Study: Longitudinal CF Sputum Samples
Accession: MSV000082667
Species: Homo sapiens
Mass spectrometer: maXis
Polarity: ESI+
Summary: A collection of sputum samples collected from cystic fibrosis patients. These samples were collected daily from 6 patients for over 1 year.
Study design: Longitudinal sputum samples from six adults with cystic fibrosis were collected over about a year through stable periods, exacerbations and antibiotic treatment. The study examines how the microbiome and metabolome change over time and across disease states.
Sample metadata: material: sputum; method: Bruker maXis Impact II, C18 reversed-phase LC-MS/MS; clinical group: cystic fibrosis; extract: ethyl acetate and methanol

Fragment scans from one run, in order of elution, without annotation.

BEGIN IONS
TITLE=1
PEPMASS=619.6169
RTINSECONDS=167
81.030 183
110.067 121
112.046 698
126.059 105
136.059 999
137.063 126
152.055 258
216.089 477
393.972 177
455.989 138
477.982 143
540.006 351
558.011 200
END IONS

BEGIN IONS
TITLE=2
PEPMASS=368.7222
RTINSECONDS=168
70.060 258
84.075 308
98.054 66
110.067 114
129.099 999
130.085 64
130.099 74
147.111 78
159.111 82
169.097 76
226.155 241
227.100 73
227.155 85
244.166 184
END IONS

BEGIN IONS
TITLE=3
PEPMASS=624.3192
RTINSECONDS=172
70.060 58
112.046 75
129.100 72
136.059 133
152.053 64
157.096 101
226.119 65
244.131 57
393.968 54
477.990 63
540.006 126
543.285 45
558.021 49
622.029 999
END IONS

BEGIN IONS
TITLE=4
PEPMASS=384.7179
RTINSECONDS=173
70.060 466
84.040 216
102.051 252
110.067 190
129.098 184
147.113 230
155.080 355
173.092 287
183.149 668
211.142 278
244.167 999
245.170 203
325.187 174
358.209 224
END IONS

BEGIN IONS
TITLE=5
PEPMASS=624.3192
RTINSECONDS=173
70.060 54
112.047 96
129.097 51
136.059 187
152.055 91
156.074 41
157.096 60
185.089 44
244.127 72
393.972 49
477.993 67
540.009 140
558.017 53
622.029 999
END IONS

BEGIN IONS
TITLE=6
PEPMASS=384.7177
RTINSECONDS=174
70.060 582
84.039 433
84.077 353
102.051 337
110.068 225
129.099 399
147.111 266
155.080 415
173.091 319
183.148 614
211.143 414
244.165 999
325.191 224
358.212 195
END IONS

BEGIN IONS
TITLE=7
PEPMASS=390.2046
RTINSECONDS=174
70.061 172
84.039 236
84.077 299
86.093 296
102.054 143
110.068 999
129.099 288
144.066 122
147.110 197
183.110 130
234.144 299
320.168 133
321.177 172
348.167 274
END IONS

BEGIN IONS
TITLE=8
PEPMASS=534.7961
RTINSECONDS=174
70.060 400
98.056 170
126.052 278
127.083 779
129.100 240
155.079 999
195.111 291
244.128 425
252.134 249
283.178 251
312.181 160
380.232 395
477.283 170
526.301 299
END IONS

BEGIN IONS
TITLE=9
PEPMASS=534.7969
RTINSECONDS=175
70.060 707
98.057 195
126.052 386
127.083 881
129.100 296
155.079 999
167.116 184
195.114 236
244.130 500
252.134 241
283.177 335
312.180 155
380.230 694
477.283 140
END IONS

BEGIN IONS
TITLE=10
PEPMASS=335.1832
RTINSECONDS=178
70.060 116
72.075 215
102.050 129
110.068 124
120.062 159
124.083 214
129.101 122
209.102 101
235.119 209
263.115 278
264.098 255
281.124 999
282.129 122
320.136 148
END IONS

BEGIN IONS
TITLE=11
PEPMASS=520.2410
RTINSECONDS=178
70.060 140
84.076 274
86.092 106
102.049 242
110.066 179
120.078 999
129.099 325
130.083 301
147.110 405
181.062 106
215.139 167
217.119 265
294.179 358
520.241 418
END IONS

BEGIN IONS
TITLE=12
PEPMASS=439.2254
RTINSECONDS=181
70.060 390
72.076 355
110.068 999
143.116 348
199.106 234
215.138 665
221.102 142
227.103 306
249.096 145
267.109 164
354.172 238
356.148 222
378.144 169
396.152 180
END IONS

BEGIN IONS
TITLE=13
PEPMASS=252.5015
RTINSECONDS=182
70.061 189
84.076 138
86.092 382
112.083 200
115.082 117
129.101 192
138.064 189
158.092 165
164.070 127
175.117 687
185.100 136
214.127 110
223.120 179
241.129 999
END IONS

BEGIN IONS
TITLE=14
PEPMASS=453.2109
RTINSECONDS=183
70.061 148
86.091 94
110.067 140
113.067 84
120.078 999
121.080 88
129.101 118
177.101 582
205.095 149
255.144 274
272.168 151
288.085 93
343.173 148
343.209 208
END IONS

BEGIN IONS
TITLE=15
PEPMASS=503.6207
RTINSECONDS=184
72.076 392
84.076 426
86.092 816
110.068 671
129.099 999
130.084 260
147.109 231
213.085 345
234.141 319
237.131 211
240.132 189
321.179 236
365.196 181
371.158 229
END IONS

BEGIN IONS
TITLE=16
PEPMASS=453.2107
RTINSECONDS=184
70.059 169
84.041 104
84.076 114
86.093 139
110.068 194
115.082 112
120.077 999
129.099 207
175.115 145
177.101 765
205.098 165
255.146 353
272.173 173
343.211 248
END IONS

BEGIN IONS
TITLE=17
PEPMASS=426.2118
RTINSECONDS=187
70.060 258
86.092 326
102.051 377
110.068 246
129.100 516
130.083 216
136.073 505
147.109 366
181.059 287
217.082 755
226.155 223
237.123 599
244.164 999
245.075 263
END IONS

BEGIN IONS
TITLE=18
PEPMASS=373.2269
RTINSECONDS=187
84.076 562
86.092 613
87.095 66
110.070 76
129.099 999
130.099 77
141.100 87
147.110 81
156.101 220
183.112 67
201.122 508
240.134 286
258.145 81
260.198 154
END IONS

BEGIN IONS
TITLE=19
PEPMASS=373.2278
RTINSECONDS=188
84.076 715
86.091 488
88.033 83
102.050 63
110.069 78
129.099 999
130.101 84
141.101 125
156.100 192
201.123 538
213.124 67
240.134 234
258.146 141
260.196 189
END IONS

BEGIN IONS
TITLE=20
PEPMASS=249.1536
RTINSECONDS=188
84.076 999
85.037 58
85.077 56
86.092 243
88.034 105
110.019 70
110.066 59
112.071 78
113.103 111
129.099 623
130.106 66
139.083 99
141.099 139
240.135 105
END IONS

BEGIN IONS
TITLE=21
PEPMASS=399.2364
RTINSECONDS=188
84.040 112
84.076 184
86.091 235
95.056 114
110.069 169
112.082 122
136.074 116
209.092 235
240.148 112
268.137 150
271.175 171
286.152 999
287.149 142
399.238 721
END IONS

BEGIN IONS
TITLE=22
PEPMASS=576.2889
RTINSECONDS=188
84.077 116
86.092 143
110.068 999
129.100 364
130.085 153
147.110 165
201.122 122
229.154 163
234.143 148
320.171 300
321.176 297
348.167 639
371.159 158
576.289 203
END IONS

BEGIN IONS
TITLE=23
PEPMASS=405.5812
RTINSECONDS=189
70.060 114
84.041 212
84.076 300
86.091 225
102.049 74
110.068 125
112.082 85
120.077 125
129.100 999
130.100 96
197.163 138
227.102 73
240.134 121
272.140 85
END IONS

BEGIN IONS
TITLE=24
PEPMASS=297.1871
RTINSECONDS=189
70.060 59
72.076 135
84.075 230
86.092 194
110.068 89
129.100 153
130.083 345
136.073 999
137.076 75
147.111 218
157.132 112
207.112 231
235.107 112
260.196 59
END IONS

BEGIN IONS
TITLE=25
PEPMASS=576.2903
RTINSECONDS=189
70.061 280
84.076 204
86.091 211
110.068 999
129.100 404
147.109 226
213.087 143
229.155 305
234.143 144
320.173 221
321.180 154
348.167 451
371.160 230
576.293 198
END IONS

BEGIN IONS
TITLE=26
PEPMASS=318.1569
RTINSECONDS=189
70.060 88
84.040 164
84.076 537
86.090 84
88.034 133
102.049 140
110.069 103
120.078 345
129.099 999
136.035 99
181.061 135
201.114 146
217.080 119
244.167 138
END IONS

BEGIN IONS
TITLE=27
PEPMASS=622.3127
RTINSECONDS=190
70.060 288
102.050 101
129.100 121
187.109 85
203.102 999
204.106 97
230.115 92
231.099 163
240.136 99
331.950 71
413.978 72
455.987 133
540.002 309
601.294 89
END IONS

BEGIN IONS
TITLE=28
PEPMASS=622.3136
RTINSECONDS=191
70.060 205
84.077 114
129.100 172
152.055 105
203.102 999
213.087 157
226.116 140
231.094 101
393.979 124
399.718 95
415.975 112
477.989 159
540.008 437
558.018 112
END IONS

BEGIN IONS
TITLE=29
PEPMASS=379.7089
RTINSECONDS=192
70.060 69
72.077 87
84.078 105
91.049 68
110.064 45
129.099 152
130.083 74
136.073 999
137.077 64
147.108 191
159.110 503
215.137 93
235.144 166
310.176 210
END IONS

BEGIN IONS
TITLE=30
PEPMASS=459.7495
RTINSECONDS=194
74.055 350
84.040 255
86.092 471
102.052 199
112.073 273
113.067 209
115.082 269
130.083 999
145.095 309
173.093 290
175.107 331
185.090 316
269.125 333
340.160 197
END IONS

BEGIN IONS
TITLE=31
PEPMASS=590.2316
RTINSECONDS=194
86.092 528
88.035 320
129.099 144
130.048 266
158.043 754
201.124 179
203.064 578
231.060 656
273.072 999
324.085 118
342.097 146
370.091 103
388.097 429
389.107 112
END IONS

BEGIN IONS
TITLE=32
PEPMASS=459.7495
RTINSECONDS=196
70.060 159
72.076 105
84.076 108
86.091 256
129.100 127
136.073 136
155.081 66
185.128 57
200.139 62
201.124 73
202.081 64
215.138 999
216.142 96
230.076 60
END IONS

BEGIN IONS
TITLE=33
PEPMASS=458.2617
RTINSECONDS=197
70.059 254
72.076 100
84.076 85
86.092 135
102.050 79
110.068 75
129.098 122
155.085 50
197.128 58
201.121 57
215.139 999
216.142 167
272.162 135
291.144 67
END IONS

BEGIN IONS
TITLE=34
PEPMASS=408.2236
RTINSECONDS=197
84.038 66
86.092 388
118.083 88
129.099 64
136.072 277
141.099 97
156.101 147
165.053 142
182.081 70
183.113 74
184.095 60
201.123 999
229.114 58
386.179 132
END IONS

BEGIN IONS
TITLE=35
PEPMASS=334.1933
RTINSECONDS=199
70.060 370
84.076 216
86.092 233
110.068 333
129.098 242
130.084 365
136.073 825
147.111 264
169.132 277
195.085 217
221.103 193
239.113 999
251.101 341
322.152 444
END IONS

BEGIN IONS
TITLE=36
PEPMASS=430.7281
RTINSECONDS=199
86.093 227
102.051 76
110.069 188
112.082 74
120.076 87
129.100 204
136.073 135
141.099 84
156.097 141
183.112 96
197.102 95
201.123 999
202.127 92
383.164 89
END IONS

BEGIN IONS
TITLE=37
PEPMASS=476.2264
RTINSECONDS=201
84.076 185
86.091 427
102.051 225
120.078 292
129.099 364
141.100 159
147.111 147
156.101 110
159.074 114
187.070 225
201.122 999
202.123 191
234.123 119
294.183 169
END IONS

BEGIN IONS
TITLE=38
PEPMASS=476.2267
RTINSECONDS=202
84.077 220
86.092 652
102.052 217
120.078 162
129.099 325
136.074 137
147.111 137
156.101 151
181.060 154
187.070 165
199.071 143
201.123 999
217.081 144
245.077 174
END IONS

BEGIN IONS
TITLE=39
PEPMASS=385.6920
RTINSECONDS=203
74.055 74
84.076 77
86.092 426
110.066 123
128.103 101
129.103 112
130.085 134
136.073 999
147.110 206
173.124 427
235.139 190
236.148 95
263.143 120
310.180 250
END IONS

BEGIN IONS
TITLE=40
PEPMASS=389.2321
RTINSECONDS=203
70.060 153
84.039 185
86.092 373
120.078 129
129.099 236
130.083 145
136.073 999
147.114 93
173.127 572
174.129 179
201.121 143
235.142 284
310.180 77
311.183 78
END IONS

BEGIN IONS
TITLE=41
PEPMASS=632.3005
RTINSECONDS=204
70.060 245
84.039 160
172.057 204
203.103 999
243.108 206
259.092 290
266.115 700
267.114 181
301.102 312
335.171 304
363.168 360
430.147 148
448.256 183
476.248 188
END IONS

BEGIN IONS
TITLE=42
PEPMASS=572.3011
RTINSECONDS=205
70.060 459
84.076 350
101.067 239
102.052 225
129.098 999
140.070 252
183.147 343
203.102 619
213.084 214
216.133 394
231.096 451
240.132 248
313.186 277
442.232 382
END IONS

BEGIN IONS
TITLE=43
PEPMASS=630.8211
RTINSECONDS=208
70.060 290
86.090 65
101.066 52
110.068 91
115.084 52
136.072 239
172.071 97
187.107 54
203.101 81
215.138 999
216.139 88
266.119 143
335.131 94
363.170 63
END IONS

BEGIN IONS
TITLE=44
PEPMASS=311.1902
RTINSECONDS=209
70.061 104
86.092 487
110.068 999
138.062 83
157.131 377
162.100 180
166.059 331
181.106 254
207.124 300
208.122 82
209.101 274
235.119 719
287.150 91
306.159 98
END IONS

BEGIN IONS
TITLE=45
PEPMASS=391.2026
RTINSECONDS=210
70.060 246
84.076 97
104.049 77
110.068 65
120.077 87
127.083 203
129.098 66
132.098 65
136.072 488
175.088 175
229.154 999
230.158 163
233.131 64
247.106 69
END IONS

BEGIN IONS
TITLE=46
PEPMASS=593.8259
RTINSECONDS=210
72.076 356
84.040 614
84.076 830
86.092 505
101.068 373
102.051 313
118.082 438
129.099 924
183.112 799
229.118 999
230.112 429
242.151 305
406.739 336
483.329 364
END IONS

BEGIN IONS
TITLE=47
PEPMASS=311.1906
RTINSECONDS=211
86.092 526
110.068 999
111.074 57
136.082 59
157.132 263
162.103 141
166.059 365
181.106 224
207.122 245
209.102 245
219.088 59
235.119 582
236.123 100
306.160 60
END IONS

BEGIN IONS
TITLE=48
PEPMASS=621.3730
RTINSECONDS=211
70.060 200
84.040 398
86.092 448
120.079 442
129.098 400
136.072 221
166.087 275
185.163 248
201.085 184
263.139 300
277.119 357
477.990 261
540.008 999
558.019 215
END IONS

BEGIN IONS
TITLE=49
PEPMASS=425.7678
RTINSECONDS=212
86.092 200
110.068 999
111.070 93
129.098 141
131.118 64
136.072 99
175.119 154
178.130 125
197.125 73
214.154 141
223.153 175
242.149 140
251.149 119
271.172 95
END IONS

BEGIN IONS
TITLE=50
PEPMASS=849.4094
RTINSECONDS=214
110.067 388
213.088 151
290.171 141
314.136 140
320.172 246
348.169 750
349.170 139
371.156 89
502.252 745
503.253 177
560.247 337
639.309 102
661.296 158
849.410 999
END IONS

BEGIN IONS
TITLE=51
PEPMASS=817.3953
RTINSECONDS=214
201.123 399
213.087 490
227.102 260
229.119 379
284.124 642
298.139 290
302.137 223
314.137 198
316.150 162
399.188 216
401.204 999
402.208 251
403.182 695
404.190 151
END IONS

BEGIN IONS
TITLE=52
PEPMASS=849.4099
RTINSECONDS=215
70.061 105
110.068 519
213.086 126
314.135 147
320.173 222
348.167 999
349.168 192
371.157 94
484.243 118
502.252 590
503.257 95
560.250 166
661.292 105
849.409 947
END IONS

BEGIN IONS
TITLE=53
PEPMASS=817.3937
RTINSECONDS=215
129.099 87
185.091 83
201.122 366
213.088 337
227.106 93
229.119 179
284.124 323
298.143 184
383.190 90
399.191 215
401.204 999
402.206 357
403.183 85
502.250 154
END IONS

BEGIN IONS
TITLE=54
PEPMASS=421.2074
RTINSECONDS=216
70.060 203
84.041 94
84.076 247
86.092 252
110.068 111
120.077 147
129.099 999
136.074 446
141.098 125
166.085 91
186.121 212
187.143 88
225.105 128
267.121 132
END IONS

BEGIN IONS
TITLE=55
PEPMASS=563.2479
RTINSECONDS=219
72.076 132
84.040 103
84.076 248
86.092 424
101.068 105
102.051 183
120.077 148
129.098 384
166.085 121
197.128 122
201.122 999
202.125 194
215.139 174
229.119 320
END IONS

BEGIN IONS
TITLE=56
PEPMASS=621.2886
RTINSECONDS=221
102.052 367
115.084 233
129.098 692
197.127 255
217.082 648
226.155 648
237.123 305
245.079 447
328.121 329
346.122 430
355.201 298
475.996 281
540.002 999
558.014 355
END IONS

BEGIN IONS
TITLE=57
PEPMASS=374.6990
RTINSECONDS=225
70.060 451
84.039 242
84.076 345
86.091 271
88.035 252
102.051 195
120.077 422
129.099 999
157.058 149
181.061 187
217.080 430
229.155 907
230.159 132
357.250 134
END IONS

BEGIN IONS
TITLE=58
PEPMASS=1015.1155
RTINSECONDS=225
144.064 127
167.031 194
168.064 128
186.071 194
197.044 96
201.125 101
204.086 289
215.137 244
226.153 281
274.093 999
275.096 114
292.102 333
293.108 123
366.140 95
END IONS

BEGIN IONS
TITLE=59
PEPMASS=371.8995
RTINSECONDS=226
70.059 999
84.076 606
86.092 827
112.082 380
120.077 562
129.100 962
136.074 546
141.100 241
143.116 804
215.139 257
229.152 225
233.128 310
253.163 340
354.216 258
END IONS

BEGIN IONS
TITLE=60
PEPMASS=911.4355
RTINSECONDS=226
86.091 342
136.073 198
231.097 210
249.110 176
249.159 152
258.145 999
259.151 190
265.119 169
293.113 265
343.235 190
371.231 564
422.153 209
534.296 161
541.216 186
END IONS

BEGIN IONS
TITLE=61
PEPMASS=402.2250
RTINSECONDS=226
70.059 284
86.091 621
112.082 194
113.068 172
120.076 184
173.127 999
185.103 320
195.113 187
203.104 362
237.134 643
254.161 777
255.163 175
259.158 174
384.201 152
END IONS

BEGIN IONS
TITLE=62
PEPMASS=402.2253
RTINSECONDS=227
70.060 302
86.092 449
110.068 81
113.068 89
120.077 217
173.127 999
185.101 370
194.129 85
203.102 159
237.135 276
254.160 502
259.157 121
373.235 97
384.202 95
END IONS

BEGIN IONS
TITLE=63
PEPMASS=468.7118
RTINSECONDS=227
84.076 303
86.091 244
104.049 199
129.100 651
130.062 354
132.077 527
159.090 999
160.094 171
170.059 575
171.062 121
190.066 165
231.060 131
240.133 192
260.196 145
END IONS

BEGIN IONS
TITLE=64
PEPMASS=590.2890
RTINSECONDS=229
102.052 113
110.067 148
136.073 999
137.076 96
165.052 208
182.079 401
193.098 128
195.087 99
239.111 605
296.135 103
322.152 313
340.162 331
421.221 151
439.230 205
END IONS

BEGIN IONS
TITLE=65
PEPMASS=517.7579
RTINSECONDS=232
70.060 345
84.039 140
86.093 175
110.067 195
159.089 252
188.070 999
189.073 141
205.096 149
226.118 203
235.119 445
345.168 475
491.236 199
492.223 318
509.249 198
END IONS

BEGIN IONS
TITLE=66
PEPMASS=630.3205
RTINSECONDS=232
70.059 93
72.076 131
84.078 120
86.093 156
120.077 119
129.099 237
136.073 999
137.074 200
226.119 145
237.124 90
240.134 114
265.119 148
293.116 95
584.269 118
END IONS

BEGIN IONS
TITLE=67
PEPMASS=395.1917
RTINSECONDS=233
70.060 135
86.091 274
110.067 210
120.077 243
129.100 125
141.101 156
156.101 312
166.084 157
197.100 111
201.123 999
202.128 180
225.099 258
235.117 105
372.171 129
END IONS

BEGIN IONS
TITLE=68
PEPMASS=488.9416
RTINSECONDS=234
84.075 190
86.092 999
110.068 223
117.062 124
120.077 134
129.099 220
130.085 181
136.072 891
145.058 140
147.111 174
199.181 130
201.122 151
260.199 186
265.119 205
END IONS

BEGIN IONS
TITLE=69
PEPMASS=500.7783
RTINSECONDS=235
70.059 250
84.076 117
86.092 314
113.068 139
129.100 267
159.089 919
160.092 118
170.058 161
173.128 953
215.139 999
216.143 141
254.114 152
298.155 192
302.174 124
END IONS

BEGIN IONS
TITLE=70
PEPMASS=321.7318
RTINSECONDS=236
72.076 64
84.076 163
86.092 999
129.099 181
130.084 323
143.115 659
144.118 68
147.111 412
185.166 113
199.179 354
225.096 70
227.178 136
246.181 305
247.184 61
END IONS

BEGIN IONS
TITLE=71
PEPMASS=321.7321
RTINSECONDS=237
72.075 97
84.077 140
86.092 999
110.067 101
129.098 167
130.084 329
143.116 434
144.120 54
147.110 256
185.162 65
199.180 191
225.099 126
227.174 162
246.184 145
END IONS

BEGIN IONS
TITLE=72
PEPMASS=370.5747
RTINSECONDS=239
70.060 469
86.092 999
112.083 273
129.100 301
130.084 267
147.111 265
155.079 597
157.107 417
218.150 315
225.171 432
242.197 765
270.193 448
284.125 651
355.281 924
END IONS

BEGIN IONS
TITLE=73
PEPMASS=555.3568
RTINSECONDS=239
84.077 447
86.092 898
102.051 340
129.099 720
130.084 667
147.110 739
155.080 350
218.149 633
225.170 396
284.125 710
297.155 345
468.364 638
496.362 819
555.359 999
END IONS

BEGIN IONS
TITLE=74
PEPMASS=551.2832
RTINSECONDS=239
84.075 223
86.092 417
115.082 249
120.078 307
129.100 382
130.082 210
166.084 218
201.123 999
218.148 191
229.117 406
284.125 263
297.157 296
306.145 355
496.358 366
END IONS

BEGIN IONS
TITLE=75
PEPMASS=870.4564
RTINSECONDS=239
213.086 212
270.105 111
287.135 337
301.113 140
370.170 172
380.159 156
398.167 999
399.174 222
497.236 435
498.239 140
610.316 146
628.330 652
629.331 227
739.358 129
END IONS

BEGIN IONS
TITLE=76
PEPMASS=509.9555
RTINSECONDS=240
70.060 126
84.039 168
84.075 420
86.092 512
102.052 228
118.081 117
120.077 179
129.098 999
159.090 134
186.122 183
226.122 243
303.201 150
369.156 150
386.181 459
END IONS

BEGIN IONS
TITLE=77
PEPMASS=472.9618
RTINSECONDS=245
70.060 143
84.078 109
86.092 365
102.053 103
110.066 101
120.078 999
147.110 199
231.123 155
233.163 157
248.158 284
270.188 111
355.279 114
383.279 137
446.264 125
END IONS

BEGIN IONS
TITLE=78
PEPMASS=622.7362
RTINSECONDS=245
86.093 441
110.072 372
116.067 265
120.079 419
129.101 391
136.075 451
159.092 350
229.152 284
351.959 230
393.966 296
413.979 280
477.988 403
540.004 999
558.016 362
END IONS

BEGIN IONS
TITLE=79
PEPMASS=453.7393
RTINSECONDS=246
86.092 620
87.050 257
120.078 999
175.118 271
185.054 305
201.124 296
202.082 273
230.076 284
249.123 334
271.178 357
288.203 255
304.161 272
417.247 381
451.231 693
END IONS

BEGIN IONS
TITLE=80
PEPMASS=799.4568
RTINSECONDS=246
86.093 154
187.071 233
187.106 405
213.159 103
215.138 110
272.162 143
288.153 146
300.156 999
301.159 212
399.225 554
400.227 129
500.268 131
512.307 191
613.361 259
END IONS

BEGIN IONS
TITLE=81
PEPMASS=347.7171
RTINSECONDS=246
84.038 126
86.092 802
110.067 983
111.072 93
132.099 140
138.063 101
178.133 473
223.155 999
233.138 207
251.150 887
252.153 127
268.177 123
302.160 243
344.172 362
END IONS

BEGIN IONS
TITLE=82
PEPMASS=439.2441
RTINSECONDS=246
86.092 377
120.078 553
129.099 144
141.100 157
147.112 172
156.099 164
198.086 211
201.123 999
225.100 139
226.082 152
234.123 197
243.111 215
260.198 122
373.155 115
END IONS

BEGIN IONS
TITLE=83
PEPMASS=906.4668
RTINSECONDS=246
70.060 37
86.092 45
110.067 36
136.072 35
167.079 70
230.074 89
343.162 91
416.201 50
547.290 46
564.320 58
677.402 76
775.355 39
793.372 123
906.467 999
END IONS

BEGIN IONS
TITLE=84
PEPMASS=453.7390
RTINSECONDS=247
86.092 728
87.051 295
120.077 999
175.116 330
184.071 313
201.121 254
202.081 422
230.074 244
269.125 230
271.175 335
288.203 224
304.162 402
417.247 341
451.232 696
END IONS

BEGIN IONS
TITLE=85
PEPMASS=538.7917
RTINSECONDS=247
86.093 275
102.054 114
110.068 86
120.078 999
121.083 86
159.087 71
169.093 73
214.118 105
215.139 89
233.165 267
244.094 225
261.161 86
343.159 118
344.160 92
END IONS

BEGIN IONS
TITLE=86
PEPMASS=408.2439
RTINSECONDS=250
70.060 646
86.091 782
112.083 169
113.068 245
120.078 271
185.103 484
237.135 512
254.161 999
259.153 142
302.172 201
367.248 240
373.238 380
384.207 176
401.231 335
END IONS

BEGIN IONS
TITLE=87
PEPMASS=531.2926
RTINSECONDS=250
70.061 344
86.091 181
101.067 106
110.067 68
120.077 361
159.089 68
215.138 999
216.143 150
295.174 77
314.144 145
331.172 154
362.213 65
442.204 94
459.231 139
END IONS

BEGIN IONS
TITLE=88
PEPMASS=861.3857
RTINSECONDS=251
70.060 163
86.092 188
112.083 105
120.078 196
130.062 117
136.072 263
141.100 80
159.090 280
850.380 59
853.882 54
854.386 53
856.881 55
857.126 53
861.385 999
END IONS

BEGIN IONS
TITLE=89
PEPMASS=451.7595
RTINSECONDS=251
70.061 145
86.092 425
113.068 74
173.127 999
174.130 80
185.102 165
195.112 73
237.134 295
254.161 530
259.156 75
302.171 147
373.235 132
384.204 92
401.230 210
END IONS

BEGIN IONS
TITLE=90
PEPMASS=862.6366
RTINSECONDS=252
70.060 92
86.092 147
112.083 75
120.077 170
130.062 68
136.073 225
159.090 206
854.137 58
854.387 65
856.881 58
857.134 60
860.884 606
861.136 999
862.635 69
END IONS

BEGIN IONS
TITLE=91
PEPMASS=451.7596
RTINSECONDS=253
70.060 160
86.092 430
113.068 96
120.078 91
173.127 999
174.130 98
185.100 246
195.112 104
237.134 312
254.161 487
302.173 163
373.235 153
384.203 91
401.231 152
END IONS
